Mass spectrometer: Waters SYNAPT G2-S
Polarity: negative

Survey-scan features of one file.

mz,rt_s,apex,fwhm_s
269.138,215,1.8e3,20
191.071,215,1.3e3,49
223.096,215,1.1e3,33
297.006,215,7.1e2,44
435.127,215,5.9e2,52
371.096,219,1.8e3,21
131.037,219,1.6e3,17
323.076,219,1.0e3,36
163.076,219,4.8e2,37
318.136,219,4.6e2,45
497.195,219,3.1e2,29
275.049,223,1.1e3,45
217.049,223,8.8e2,29
151.077,223,4.6e2,28
277.107,223,3.1e2,33
321.094,227,8.1e2,20
483.145,227,7.8e2,24
407.191,227,6.9e2,57
235.096,227,5.9e2,62
377.085,227,4.3e2,33
381.081,227,4.1e2,28
179.054,227,3.7e2,37
283.118,232,1.6e3,20
239.129,232,7.8e2,17
345.118,232,7.8e2,49
157.013,232,3.7e2,62
499.178,232,3.5e2,32
201.113,235,2.0e3,17
229.144,235,1.9e3,17
289.166,235,1.8e3,28
419.096,235,1.1e3,106
311.148,235,1.0e3,15
441.175,235,1.0e3,20
457.205,235,4.7e2,28
547.143,235,3.2e2,33
281.103,239,2.0e3,15
355.103,239,1.9e3,12
495.110,239,1.5e3,20
468.151,239,1.5e3,25
507.208,239,1.5e3,20
